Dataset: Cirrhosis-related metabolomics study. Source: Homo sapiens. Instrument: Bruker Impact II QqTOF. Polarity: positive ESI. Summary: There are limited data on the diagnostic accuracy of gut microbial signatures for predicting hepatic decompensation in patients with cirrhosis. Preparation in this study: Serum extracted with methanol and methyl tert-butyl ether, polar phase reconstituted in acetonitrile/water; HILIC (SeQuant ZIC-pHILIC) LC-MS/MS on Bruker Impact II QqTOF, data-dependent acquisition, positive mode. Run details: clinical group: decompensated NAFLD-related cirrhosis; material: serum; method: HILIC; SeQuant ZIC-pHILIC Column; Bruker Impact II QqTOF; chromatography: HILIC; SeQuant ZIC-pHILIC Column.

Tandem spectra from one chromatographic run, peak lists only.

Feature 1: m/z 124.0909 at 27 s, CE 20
dominant: 122.0999.

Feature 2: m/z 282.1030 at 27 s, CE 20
dominant: 73.0309	115.0429.

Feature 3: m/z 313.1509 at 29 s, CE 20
dominant: 91.0572. major: 311.2052.

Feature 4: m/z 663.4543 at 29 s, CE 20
dominant: 663.4587.

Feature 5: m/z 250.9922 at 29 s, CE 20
dominant: 196.9693	223.9829	241.9930. major: 250.9927.

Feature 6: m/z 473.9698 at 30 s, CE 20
dominant: 473.9623.

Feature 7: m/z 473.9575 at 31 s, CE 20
dominant: 464.9667	473.9617.

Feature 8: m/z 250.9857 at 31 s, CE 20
dominant: 223.9811	241.9927. major: 196.9713.

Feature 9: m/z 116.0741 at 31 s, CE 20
dominant: 72.0835. major: 70.0680.

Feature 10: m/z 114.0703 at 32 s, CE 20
dominant: 114.0687.

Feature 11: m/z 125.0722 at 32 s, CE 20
dominant: 125.0745.

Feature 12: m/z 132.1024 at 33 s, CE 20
dominant: 86.0996.

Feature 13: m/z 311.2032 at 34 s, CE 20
dominant: 91.0572. major: 311.2061. minor: 149.0268.

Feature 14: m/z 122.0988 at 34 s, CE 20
dominant: 122.0998.

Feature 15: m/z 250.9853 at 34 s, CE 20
dominant: 223.9815	241.9924. major: 196.9705.

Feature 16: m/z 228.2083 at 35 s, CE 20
dominant: 81.0735	95.0884.

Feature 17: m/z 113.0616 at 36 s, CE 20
dominant: 70.0680.

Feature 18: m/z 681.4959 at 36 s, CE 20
dominant: 663.4615. major: 664.4677. minor: 607.3976	608.3999	665.4697.

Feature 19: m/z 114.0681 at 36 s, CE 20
dominant: 114.0706.

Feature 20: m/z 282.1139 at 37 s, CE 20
dominant: 73.0312.

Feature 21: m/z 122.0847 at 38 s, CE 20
dominant: 84.0470.

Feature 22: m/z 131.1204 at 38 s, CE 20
dominant: 86.0997. major: 131.1229.

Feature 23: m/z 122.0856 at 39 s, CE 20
dominant: 122.1006.

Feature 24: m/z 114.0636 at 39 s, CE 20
dominant: 70.0671.

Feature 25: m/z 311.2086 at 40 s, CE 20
dominant: 91.0569. major: 149.0268	311.2064.

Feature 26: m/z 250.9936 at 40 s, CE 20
dominant: 223.9812	241.9922. major: 196.9710	250.9933.

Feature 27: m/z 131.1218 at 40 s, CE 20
dominant: 86.0993. major: 89.0740	131.1210.

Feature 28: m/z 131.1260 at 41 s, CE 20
dominant: 86.0994. major: 89.0732.

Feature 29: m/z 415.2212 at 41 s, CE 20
dominant: 119.0890. major: 135.0845.

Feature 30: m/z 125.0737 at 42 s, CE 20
dominant: 125.0743.

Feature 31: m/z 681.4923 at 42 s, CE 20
dominant: 663.4613. major: 664.4642. minor: 607.4026	608.4026	665.4657.

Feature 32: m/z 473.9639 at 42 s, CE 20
dominant: 464.9663	473.9625.

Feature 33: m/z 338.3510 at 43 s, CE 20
dominant: 338.3479. major: 90.0574.

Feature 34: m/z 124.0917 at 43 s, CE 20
dominant: 84.0471.

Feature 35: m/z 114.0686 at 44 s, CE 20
dominant: 70.0673	114.0708.

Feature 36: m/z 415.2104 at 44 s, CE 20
dominant: 119.0899.

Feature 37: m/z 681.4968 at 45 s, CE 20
dominant: 663.4616. major: 664.4666. minor: 607.4016	665.4739.

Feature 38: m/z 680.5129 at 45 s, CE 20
dominant: 663.4615. major: 664.4679. minor: 607.3981	608.4042	665.4710.

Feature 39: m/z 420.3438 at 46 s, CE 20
dominant: 171.1427.

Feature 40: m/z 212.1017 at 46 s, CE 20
dominant: 212.1022.

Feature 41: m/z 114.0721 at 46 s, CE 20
dominant: 70.0676	114.0705.

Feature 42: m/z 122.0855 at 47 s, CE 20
dominant: 122.1016.

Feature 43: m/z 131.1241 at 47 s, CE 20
dominant: 86.0993.

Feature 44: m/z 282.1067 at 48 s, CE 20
dominant: 282.1064. major: 73.0314.

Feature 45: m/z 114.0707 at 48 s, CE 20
dominant: 70.0676	114.0693.

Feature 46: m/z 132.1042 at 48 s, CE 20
dominant: 86.0993.

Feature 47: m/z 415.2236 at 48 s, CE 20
dominant: 119.0893.

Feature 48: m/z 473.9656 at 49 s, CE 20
dominant: 473.9637.

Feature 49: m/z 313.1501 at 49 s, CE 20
dominant: 91.0582. major: 149.0289	311.2048.

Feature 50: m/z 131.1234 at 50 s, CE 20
dominant: 86.0995.

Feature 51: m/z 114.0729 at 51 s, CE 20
dominant: 70.0677	114.0694.
